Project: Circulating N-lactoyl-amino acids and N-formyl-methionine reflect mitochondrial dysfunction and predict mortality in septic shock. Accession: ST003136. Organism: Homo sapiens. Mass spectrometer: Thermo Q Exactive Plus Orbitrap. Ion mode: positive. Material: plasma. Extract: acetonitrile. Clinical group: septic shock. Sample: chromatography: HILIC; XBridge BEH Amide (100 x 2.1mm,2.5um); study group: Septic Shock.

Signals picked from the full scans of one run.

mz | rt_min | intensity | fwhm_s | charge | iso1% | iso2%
197.976 | 5.67 | 2.6e5 | 5 | - | - | -
316.786 | 5.67 | 2.4e5 | 8 | - | - | -
77.073 | 5.67 | 2.2e5 | 7 | - | - | -
293.954 | 5.67 | 1.8e5 | 5 | - | - | -
476.744 | 5.67 | 1.6e5 | 5 | - | - | -
170.163 | 5.69 | 1.9e6 | 6 | - | - | -
222.941 | 5.69 | 8.0e5 | 3 | - | - | -
172.166 | 5.69 | 7.4e5 | 5 | - | - | -
435.273 | 5.69 | 6.2e5 | 5 | - | - | -
355.012 | 5.69 | 4.7e5 | 3 | - | - | -
118.086 | 5.69 | 4.3e5 | 9 | - | - | -
102.091 | 5.69 | 3.7e5 | 14 | - | - | -
152.141 | 5.69 | 3.6e5 | 7 | - | - | -
111.148 | 5.69 | 2.9e5 | 5 | - | - | -
116.107 | 5.69 | 2.8e5 | 12 | - | - | -
392.967 | 5.69 | 2.3e5 | 3 | - | - | -
124.087 | 5.69 | 2.3e5 | 10 | - | - | -
191.175 | 5.69 | 1.6e5 | 7 | - | - | -
236.993 | 5.69 | 1.2e5 | 5 | - | - | -
229.155 | 5.71 | 2.1e6 | 6 | 1 | 9 | -
266.109 | 5.71 | 1.9e6 | 6 | - | - | -
317.056 | 5.71 | 1.7e6 | 6 | - | - | -
330.191 | 5.71 | 8.3e5 | 5 | - | - | -
83.060 | 5.71 | 7.9e5 | 6 | - | - | -
241.155 | 5.71 | 7.6e5 | 6 | - | - | -
251.096 | 5.71 | 3.4e5 | 6 | - | - | -
382.949 | 5.73 | 1.9e6 | 3 | - | - | -
266.923 | 5.73 | 1.5e6 | 3 | - | - | -
146.926 | 5.73 | 1.3e6 | 3 | - | - | -
464.953 | 5.73 | 1.3e6 | 3 | - | - | -
122.964 | 5.73 | 1.1e6 | 3 | - | - | -
81.045 | 5.73 | 1.0e6 | 5 | - | - | -
351.069 | 5.73 | 7.6e5 | 5 | - | - | -
135.977 | 5.73 | 7.1e5 | 6 | - | - | -
173.126 | 5.73 | 6.8e5 | 3 | - | - | -
244.960 | 5.73 | 4.9e5 | 5 | - | - | -
361.020 | 5.73 | 3.6e5 | 7 | - | - | -
612.984 | 5.75 | 1.9e6 | 7 | 1 | 20 | -
307.971 | 5.75 | 1.9e6 | 5 | - | - | -
137.029 | 5.75 | 1.7e6 | 7 | - | - | -
241.999 | 5.75 | 1.7e6 | 5 | - | - | -
134.019 | 5.75 | 1.5e6 | 6 | - | - | -
694.987 | 5.75 | 1.3e6 | 7 | - | - | -
389.973 | 5.75 | 1.1e6 | 7 | - | - | -
244.006 | 5.75 | 1.1e6 | 5 | - | - | -
76.039 | 5.75 | 8.1e5 | 6 | - | - | -
182.058 | 5.75 | 8.0e5 | 5 | - | - | -
78.046 | 5.75 | 7.7e5 | 6 | - | - | -
299.984 | 5.75 | 7.5e5 | 3 | - | - | -
776.990 | 5.75 | 6.9e5 | 9 | - | - | -
257.143 | 5.75 | 6.1e5 | 5 | - | - | -
301.990 | 5.75 | 6.0e5 | 5 | - | - | -
291.128 | 5.75 | 5.9e5 | 7 | - | - | -
710.962 | 5.75 | 5.8e5 | 8 | - | - | -
137.984 | 5.75 | 5.8e5 | 5 | - | - | -
335.095 | 5.75 | 5.7e5 | 7 | - | - | -
246.033 | 5.75 | 5.7e5 | 5 | - | - | -
800.952 | 5.75 | 4.4e5 | 8 | - | - | -
357.157 | 5.75 | 4.1e5 | 8 | - | - | -
104.984 | 5.75 | 3.5e5 | 21 | - | - | -
858.992 | 5.75 | 3.2e5 | 8 | - | - | -
599.937 | 5.75 | 3.0e5 | 7 | - | - | -
136.048 | 5.75 | 2.4e5 | 6 | - | - | -
202.006 | 5.77 | 2.1e6 | 5 | - | - | -
530.018 | 5.77 | 2.0e6 | 6 | - | - | -
532.025 | 5.77 | 1.9e6 | 6 | - | - | -
368.019 | 5.77 | 1.7e6 | 6 | - | - | -
275.154 | 5.77 | 1.7e6 | 10 | - | - | -
204.013 | 5.77 | 1.6e6 | 5 | - | - | -
612.021 | 5.77 | 1.4e6 | 6 | - | - | -
309.977 | 5.77 | 1.4e6 | 5 | - | - | -
614.028 | 5.77 | 1.2e6 | 6 | - | - | -
694.025 | 5.77 | 1.0e6 | 3 | - | - | -
391.980 | 5.77 | 1.0e6 | 5 | - | - | -
635.982 | 5.77 | 9.2e5 | 5 | - | - | -
471.977 | 5.77 | 8.6e5 | 5 | - | - | -
553.980 | 5.77 | 8.6e5 | 6 | - | - | -
555.986 | 5.77 | 8.0e5 | 5 | - | - | -
696.031 | 5.77 | 7.7e5 | 5 | - | - | -
298.025 | 5.77 | 7.6e5 | 6 | - | - | -
473.983 | 5.77 | 5.9e5 | 6 | - | - | -
534.975 | 5.77 | 5.8e5 | 10 | - | - | -
717.986 | 5.77 | 5.8e5 | 6 | - | - | -
576.498 | 5.77 | 5.5e5 | 5 | - | - | -
534.494 | 5.77 | 5.3e5 | 6 | - | - | -
637.989 | 5.77 | 5.0e5 | 6 | - | - | -
751.963 | 5.77 | 4.2e5 | 10 | - | - | -
587.957 | 5.77 | 4.2e5 | 9 | - | - | -
216.022 | 5.77 | 3.2e5 | 6 | - | - | -
882.954 | 5.77 | 3.0e5 | 7 | - | - | -
255.986 | 5.77 | 2.6e5 | 18 | - | - | -
106.972 | 5.77 | 2.1e5 | 7 | - | - | -
378.063 | 5.77 | 2.0e5 | 6 | - | - | -
186.987 | 5.79 | 2.0e6 | 22 | - | - | -
269.049 | 5.79 | 4.4e5 | 15 | - | - | -
546.474 | 5.79 | 4.0e5 | 5 | - | - | -
860.036 | 5.79 | 3.8e5 | 5 | - | - | -
125.021 | 5.79 | 3.5e5 | 9 | - | - | -
722.942 | 5.79 | 2.9e5 | 7 | - | - | -
93.667 | 5.79 | 2.7e5 | 11 | - | - | -
896.503 | 5.79 | 2.7e5 | 16 | - | - | -
698.500 | 5.79 | 2.4e5 | 6 | - | - | -
474.000 | 5.79 | 1.9e5 | 6 | - | - | -
825.980 | 5.81 | 1.4e6 | 8 | 2 | 58 | -
575.977 | 5.81 | 7.3e5 | 10 | - | - | -
255.021 | 5.81 | 5.1e5 | 6 | - | - | -
657.980 | 5.81 | 4.5e5 | 9 | - | - | -
269.027 | 5.81 | 3.7e5 | 30 | - | - | -
268.966 | 5.81 | 3.5e5 | 13 | - | - | -
949.485 | 5.81 | 3.3e5 | 13 | - | - | -
792.964 | 5.81 | 2.9e5 | 7 | - | - | -
187.083 | 5.81 | 2.9e5 | 29 | - | - | -
772.997 | 5.83 | 2.1e6 | 8 | 1 | 19 | -
191.029 | 5.83 | 1.8e6 | 5 | - | - | -
213.011 | 5.83 | 1.7e6 | 5 | - | - | -
650.494 | 5.83 | 1.4e6 | 11 | 2 | 40 | -
295.014 | 5.83 | 1.4e6 | 5 | - | - | -
720.017 | 5.83 | 1.1e6 | 11 | 2 | 48 | -
269.018 | 5.83 | 1.1e6 | 33 | - | - | -
855.001 | 5.83 | 1.0e6 | 7 | - | - | -
638.012 | 5.83 | 1.0e6 | 11 | - | - | -
802.020 | 5.83 | 1.0e6 | 10 | - | - | -
732.498 | 5.83 | 9.7e5 | 11 | - | - | -
336.986 | 5.83 | 8.9e5 | 31 | - | - | -
228.022 | 5.83 | 8.8e5 | 32 | - | - | -
773.500 | 5.83 | 6.9e5 | 9 | 2 | 58 | -
187.007 | 5.83 | 6.7e5 | 33 | - | - | -
669.959 | 5.83 | 6.3e5 | 8 | - | - | -
233.040 | 5.83 | 5.8e5 | 5 | - | - | -
84.556 | 5.83 | 5.0e5 | 9 | - | - | -
761.519 | 5.83 | 4.8e5 | 10 | - | - | -
78.107 | 5.83 | 4.8e5 | 9 | - | - | -
802.519 | 5.83 | 4.5e5 | 8 | - | - | -
186.982 | 5.83 | 4.4e5 | 23 | - | - | -
698.981 | 5.83 | 4.3e5 | 8 | - | - | -
843.521 | 5.83 | 3.5e5 | 6 | - | - | -
780.984 | 5.83 | 3.3e5 | 7 | - | - | -
105.042 | 5.83 | 2.6e5 | 31 | - | - | -
105.581 | 5.83 | 2.6e5 | 13 | - | - | -
241.029 | 5.83 | 2.1e5 | 5 | - | - | -
381.079 | 5.85 | 2.1e6 | 5 | - | - | -
350.993 | 5.85 | 2.0e6 | 9 | - | - | -
609.493 | 5.85 | 1.5e6 | 13 | - | - | -
813.999 | 5.85 | 1.4e6 | 9 | 2 | 58 | -
691.496 | 5.85 | 1.2e6 | 14 | - | - | -
252.993 | 5.85 | 1.2e6 | 6 | - | - | -
274.975 | 5.85 | 1.1e6 | 5 | - | - | -
350.984 | 5.85 | 8.7e5 | 30 | - | - | -
90.977 | 5.85 | 8.7e5 | 32 | - | - | -
350.979 | 5.85 | 8.6e5 | 30 | - | - | -
75.444 | 5.85 | 8.5e5 | 11 | - | - | -
907.983 | 5.85 | 8.3e5 | 14 | - | - | -
356.978 | 5.85 | 8.1e5 | 6 | - | - | -
268.975 | 5.85 | 7.1e5 | 31 | - | - | -
937.003 | 5.85 | 6.5e5 | 9 | - | - | -
884.022 | 5.85 | 5.0e5 | 8 | - | - | -
867.482 | 5.85 | 5.0e5 | 9 | - | - | -
978.005 | 5.85 | 4.9e5 | 7 | - | - | -
181.008 | 5.85 | 4.8e5 | 7 | - | - | -
989.985 | 5.85 | 4.4e5 | 6 | - | - | -
679.516 | 5.85 | 4.3e5 | 11 | - | - | -
251.983 | 5.85 | 4.1e5 | 15 | - | - | -
739.983 | 5.85 | 4.0e5 | 8 | - | - | -
961.466 | 5.85 | 3.3e5 | 7 | - | - | -
292.943 | 5.85 | 3.2e5 | 11 | - | - | -
797.961 | 5.85 | 3.0e5 | 25 | - | - | -
704.981 | 5.85 | 2.8e5 | 8 | - | - | -
104.977 | 5.85 | 2.8e5 | 29 | - | - | -
406.132 | 5.85 | 2.4e5 | 11 | - | - | -
447.108 | 5.86 | 1.6e6 | 5 | - | - | -
87.977 | 5.86 | 8.8e5 | 33 | - | - | -
360.150 | 5.86 | 8.1e5 | 5 | - | - | -
896.002 | 5.86 | 7.7e5 | 10 | - | - | -
418.989 | 5.86 | 7.7e5 | 31 | - | - | -
172.980 | 5.86 | 7.4e5 | 32 | - | - | -
469.090 | 5.86 | 6.6e5 | 5 | - | - | -
949.986 | 5.86 | 6.6e5 | 13 | - | - | -
415.143 | 5.86 | 6.5e5 | 6 | - | - | -
268.850 | 5.86 | 5.7e5 | 32 | - | - | -
438.981 | 5.86 | 5.6e5 | 7 | - | - | -
497.146 | 5.86 | 5.6e5 | 7 | - | - | -
691.997 | 5.86 | 4.7e5 | 11 | - | - | -
349.113 | 5.86 | 4.2e5 | 5 | - | - | -
838.962 | 5.86 | 2.3e5 | 8 | - | - | -
108.249 | 5.86 | 2.2e5 | 13 | - | - | -
106.997 | 5.88 | 2.0e6 | 20 | - | - | -
433.036 | 5.88 | 6.1e5 | 15 | - | - | -
500.992 | 5.88 | 5.7e5 | 17 | - | - | -
515.047 | 5.88 | 4.3e5 | 14 | - | - | -
600.019 | 5.88 | 2.8e5 | 13 | - | - | -
135.003 | 5.88 | 2.4e5 | 33 | - | - | -
625.017 | 5.90 | 2.1e6 | 6 | - | - | -
461.011 | 5.90 | 2.1e6 | 6 | - | - | -
765.062 | 5.90 | 2.0e6 | 6 | - | - | -
707.020 | 5.90 | 1.7e6 | 6 | - | - | -
611.014 | 5.90 | 1.6e6 | 5 | - | - | -
570.012 | 5.90 | 1.6e6 | 6 | - | - | -
543.014 | 5.90 | 1.4e6 | 6 | - | - | -
529.011 | 5.90 | 1.2e6 | 6 | - | - | -
789.022 | 5.90 | 1.1e6 | 5 | - | - | -
581.993 | 5.90 | 1.1e6 | 5 | 1 | 45 | -
847.064 | 5.90 | 1.1e6 | 6 | - | - | -
523.098 | 5.90 | 1.1e6 | 5 | - | - | -
605.100 | 5.90 | 1.1e6 | 3 | - | - | -
652.015 | 5.90 | 1.0e6 | 6 | - | - | -
207.014 | 5.90 | 9.4e5 | 6 | - | - | -
499.990 | 5.90 | 8.6e5 | 6 | - | - | -
459.031 | 5.90 | 8.5e5 | 6 | - | - | -
377.028 | 5.90 | 8.0e5 | 5 | - | - | -
734.018 | 5.90 | 7.7e5 | 5 | - | - | -
253.015 | 5.90 | 7.4e5 | 5 | - | - | -
663.995 | 5.90 | 7.2e5 | 6 | 1 | 36 | -
871.027 | 5.90 | 7.1e5 | 5 | - | - | -
693.017 | 5.90 | 7.1e5 | 6 | - | - | -
593.973 | 5.90 | 6.4e5 | 7 | - | - | -
269.145 | 5.90 | 6.0e5 | 14 | - | - | -
675.977 | 5.90 | 5.7e5 | 5 | - | - | -
511.971 | 5.90 | 5.5e5 | 3 | - | - | -
828.001 | 5.90 | 5.3e5 | 7 | - | - | -
371.020 | 5.90 | 5.2e5 | 5 | - | - | -
716.977 | 5.90 | 5.2e5 | 9 | - | - | -
541.033 | 5.90 | 4.5e5 | 5 | - | - | -
603.035 | 5.90 | 4.5e5 | 5 | - | - | -
638.513 | 5.90 | 4.4e5 | 14 | - | - | -
266.923 | 5.90 | 1.8e5 | 9 | - | - | -
84.044 | 5.92 | 1.9e6 | 6 | - | - | -
269.011 | 5.92 | 1.6e6 | 18 | - | - | -
540.991 | 5.92 | 1.3e6 | 6 | - | - | -
128.949 | 5.92 | 6.8e5 | 15 | - | - | -
746.000 | 5.92 | 5.2e5 | 6 | 1 | 53 | -
798.980 | 5.92 | 4.4e5 | 5 | - | - | -
951.006 | 5.92 | 3.1e5 | 5 | - | - | -
104.920 | 5.92 | 2.2e5 | 22 | - | - | -
156.077 | 5.94 | 2.1e6 | 11 | - | - | -
609.994 | 5.94 | 5.1e5 | 16 | - | - | -
105.007 | 5.94 | 5.0e5 | 13 | - | - | -
528.053 | 5.94 | 3.1e5 | 9 | - | - | -
271.420 | 5.94 | 3.0e5 | 11 | - | - | -
104.408 | 5.94 | 2.5e5 | 13 | - | - | -
200.041 | 5.96 | 2.1e6 | 10 | - | - | -
364.047 | 5.96 | 7.7e5 | 9 | - | - | -
282.044 | 5.96 | 6.5e5 | 10 | - | - | -
269.031 | 5.96 | 4.1e5 | 7 | - | - | -
446.050 | 5.96 | 3.7e5 | 9 | - | - | -
610.055 | 5.96 | 2.3e5 | 6 | - | - | -
235.027 | 5.98 | 1.6e6 | 6 | - | - | -
109.060 | 5.98 | 1.3e6 | 6 | - | - | -
314.020 | 5.98 | 1.1e6 | 7 | - | - | -
399.033 | 5.98 | 9.1e5 | 6 | - | - | -
286.101 | 5.98 | 7.4e5 | 6 | - | - | -
232.017 | 5.98 | 7.2e5 | 7 | - | - | -
340.991 | 5.98 | 7.1e5 | 7 | - | - | -
106.050 | 5.98 | 7.0e5 | 3 | - | - | -
481.036 | 5.98 | 6.6e5 | 7 | - | - | -
563.039 | 5.98 | 6.0e5 | 6 | - | - | -
257.009 | 5.98 | 5.4e5 | 7 | - | - | -
263.137 | 5.98 | 5.2e5 | 7 | - | - | -
193.009 | 5.98 | 4.2e5 | 5 | - | - | -
308.083 | 5.98 | 3.8e5 | 7 | - | - | -
478.026 | 5.98 | 3.4e5 | 7 | - | - | -
197.065 | 5.98 | 3.4e5 | 5 | - | - | -
337.981 | 5.98 | 3.1e5 | 5 | - | - | -
241.155 | 6.00 | 9.9e5 | 6 | - | - | -
214.990 | 6.00 | 4.2e5 | 7 | - | - | -
175.083 | 6.00 | 3.9e5 | 5 | - | - | -
186.911 | 6.00 | 3.7e5 | 31 | - | - | -
645.042 | 6.00 | 3.3e5 | 8 | - | - | -
551.004 | 6.00 | 2.6e5 | 5 | - | - | -
756.959 | 6.00 | 2.0e5 | 14 | - | - | -
541.952 | 6.00 | 1.9e5 | 22 | - | - | -
337.130 | 6.00 | 1.8e5 | 9 | - | - | -
296.066 | 6.02 | 1.0e6 | 5 | - | - | -
538.166 | 6.02 | 9.1e5 | 6 | - | - | -
259.028 | 6.02 | 8.9e5 | 7 | - | - | -
155.043 | 6.02 | 8.9e5 | 8 | - | - | -
133.061 | 6.02 | 7.9e5 | 7 | - | - | -
341.031 | 6.02 | 6.7e5 | 8 | - | - | -
494.202 | 6.02 | 6.1e5 | 6 | - | - | -
526.102 | 6.02 | 3.6e5 | 5 | - | - | -
516.184 | 6.02 | 3.0e5 | 6 | - | - | -
175.006 | 6.02 | 2.6e5 | 6 | - | - | -
505.037 | 6.02 | 2.3e5 | 7 | - | - | -
250.103 | 6.04 | 1.8e6 | 5 | - | - | -
128.949 | 6.04 | 8.4e5 | 22 | - | - | -
109.026 | 6.04 | 6.6e5 | 5 | - | - | -
414.109 | 6.04 | 6.1e5 | 3 | - | - | -
332.106 | 6.04 | 5.3e5 | 6 | - | - | -
423.034 | 6.04 | 4.2e5 | 6 | - | - | -
481.429 | 6.04 | 3.6e5 | 16 | - | - | -
217.082 | 6.06 | 1.6e6 | 5 | - | - | -
261.046 | 6.06 | 1.4e6 | 5 | - | - | -
403.020 | 6.06 | 1.1e6 | 5 | - | - | -
104.956 | 6.06 | 7.5e5 | 23 | - | - | -
200.975 | 6.06 | 4.6e5 | 5 | - | - | -
282.977 | 6.06 | 4.1e5 | 3 | - | - | -
260.996 | 6.06 | 3.7e5 | 5 | - | - | -
788.936 | 6.06 | 2.9e5 | 13 | - | - | -
668.894 | 6.08 | 8.9e5 | 17 | - | - | -
533.909 | 6.08 | 7.9e5 | 10 | - | - | -
574.911 | 6.08 | 7.1e5 | 20 | - | - | -
645.435 | 6.08 | 4.7e5 | 15 | - | - | -
545.889 | 6.08 | 3.8e5 | 11 | - | - | -
810.917 | 6.08 | 3.7e5 | 17 | - | - | -
460.065 | 6.08 | 3.1e5 | 13 | - | - | -
657.415 | 6.08 | 2.6e5 | 7 | - | - | -
996.906 | 6.08 | 2.5e5 | 14 | - | - | -
102.091 | 6.08 | 2.1e5 | 7 | - | - | -
915.406 | 6.08 | 2.1e5 | 8 | - | - | -
214.056 | 6.09 | 1.7e6 | 8 | - | - | -
521.928 | 6.09 | 1.6e6 | 16 | - | - | -
148.060 | 6.09 | 1.5e6 | 5 | - | - | -
603.931 | 6.09 | 1.4e6 | 20 | - | - | -
296.009 | 6.09 | 1.2e6 | 5 | - | - | -
159.076 | 6.09 | 8.6e5 | 5 | - | - | -
378.062 | 6.09 | 7.7e5 | 8 | - | - | -
296.060 | 6.09 | 7.7e5 | 6 | - | - | -
466.076 | 6.09 | 7.2e5 | 6 | - | - | -
615.912 | 6.09 | 7.1e5 | 15 | - | - | -
630.082 | 6.09 | 5.7e5 | 5 | - | - | -
290.159 | 6.09 | 4.7e5 | 5 | - | - | -
727.437 | 6.09 | 4.7e5 | 17 | 2 | 105 | -
624.072 | 6.09 | 3.4e5 | 6 | - | - | -
780.419 | 6.09 | 3.2e5 | 16 | - | - | -
482.906 | 6.09 | 3.1e5 | 10 | - | - | -
292.946 | 6.09 | 3.1e5 | 9 | - | - | -
564.909 | 6.09 | 2.9e5 | 17 | - | - | -
542.068 | 6.09 | 2.8e5 | 9 | - | - | -
706.933 | 6.09 | 2.8e5 | 20 | - | - | -
616.413 | 6.09 | 2.6e5 | 10 | - | - | -
416.126 | 6.09 | 2.0e5 | 7 | - | - | -
534.411 | 6.09 | 1.8e5 | 13 | - | - | -
384.073 | 6.11 | 1.6e6 | 6 | - | - | -
176.103 | 6.11 | 1.6e6 | 5 | - | - | -
302.070 | 6.11 | 1.5e6 | 5 | - | - | -
270.977 | 6.11 | 1.2e6 | 33 | - | - | -
738.917 | 6.11 | 8.9e5 | 20 | - | - | -
548.079 | 6.11 | 7.2e5 | 5 | - | - | -
378.012 | 6.11 | 4.7e5 | 5 | - | - | -
542.927 | 6.11 | 4.0e5 | 26 | - | - | -
627.892 | 6.11 | 3.7e5 | 20 | - | - | -
684.925 | 6.11 | 2.9e5 | 15 | - | - | -
903.425 | 6.11 | 2.9e5 | 16 | - | - | -
296.918 | 6.11 | 2.8e5 | 10 | - | - | -
451.906 | 6.11 | 2.7e5 | 8 | - | - | -
985.427 | 6.11 | 2.3e5 | 9 | - | - | -
105.008 | 6.11 | 2.3e5 | 9 | - | - | -
165.063 | 6.11 | 1.9e5 | 35 | - | - | -
885.882 | 6.11 | 1.8e5 | 7 | - | - | -
182.115 | 6.13 | 1.0e6 | 5 | - | - | -
264.119 | 6.13 | 9.6e5 | 7 | - | - | -
128.949 | 6.13 | 8.8e5 | 21 | - | - | -
602.922 | 6.13 | 5.3e5 | 21 | - | - | -
75.444 | 6.13 | 4.6e5 | 9 | - | - | -
186.909 | 6.13 | 3.6e5 | 32 | - | - | -
791.899 | 6.13 | 3.5e5 | 15 | - | - | -
709.895 | 6.13 | 3.5e5 | 14 | - | - | -
955.904 | 6.13 | 3.5e5 | 15 | - | - | -
520.945 | 6.13 | 2.5e5 | 21 | - | - | -
212.972 | 6.13 | 2.4e5 | 26 | - | - | -
128.904 | 6.13 | 2.3e5 | 21 | - | - | -
308.990 | 6.13 | 2.2e5 | 11 | - | - | -
400.903 | 6.13 | 2.1e5 | 8 | - | - | -
468.946 | 6.15 | 2.1e6 | 16 | - | - | -
714.956 | 6.15 | 2.1e6 | 20 | 2 | 44 | -
186.987 | 6.15 | 1.9e6 | 20 | - | - | -
540.948 | 6.15 | 1.8e6 | 22 | - | - | -
890.942 | 6.15 | 1.7e6 | 17 | 1 | 32 | -
129.957 | 6.15 | 1.6e6 | 31 | - | - | -
685.934 | 6.15 | 1.6e6 | 16 | - | - | -
621.474 | 6.15 | 1.3e6 | 28 | - | - | -
498.469 | 6.15 | 1.2e6 | 14 | - | - | -
187.003 | 6.15 | 1.2e6 | 32 | - | - | -
767.938 | 6.15 | 1.2e6 | 14 | - | - | -
480.186 | 6.15 | 1.2e6 | 6 | 1 | 25 | -
750.897 | 6.15 | 8.9e5 | 11 | - | - | -
633.454 | 6.15 | 8.8e5 | 16 | - | - | -
520.919 | 6.15 | 7.9e5 | 10 | - | - | -
786.955 | 6.15 | 7.8e5 | 21 | - | - | -
697.915 | 6.15 | 7.5e5 | 16 | - | - | -
492.907 | 6.15 | 6.8e5 | 15 | - | - | -
524.150 | 6.15 | 5.9e5 | 7 | - | - | -
78.107 | 6.15 | 5.5e5 | 9 | - | - | -
502.168 | 6.15 | 4.5e5 | 7 | - | - | -
932.445 | 6.15 | 4.1e5 | 13 | - | - | -
850.443 | 6.15 | 4.1e5 | 16 | - | - | -
522.430 | 6.15 | 3.9e5 | 21 | - | - | -
427.945 | 6.15 | 3.9e5 | 9 | - | - | -
698.417 | 6.15 | 3.1e5 | 14 | - | - | -
354.009 | 6.15 | 3.0e5 | 15 | - | - | -
821.420 | 6.15 | 2.9e5 | 11 | - | - | -
833.901 | 6.15 | 2.6e5 | 6 | - | - | -
469.936 | 6.15 | 2.5e5 | 11 | - | - | -
973.447 | 6.15 | 2.5e5 | 7 | - | - | -
838.962 | 6.15 | 2.4e5 | 7 | - | - | -
71.658 | 6.15 | 1.8e5 | 13 | - | - | -
128.970 | 6.15 | 1.4e5 | 10 | - | - | -
578.961 | 6.17 | 2.1e6 | 16 | - | - | -
796.958 | 6.17 | 2.1e6 | 9 | - | - | -
622.951 | 6.17 | 1.9e6 | 16 | - | - | -
390.994 | 6.17 | 1.8e6 | 31 | 1 | 12 | -
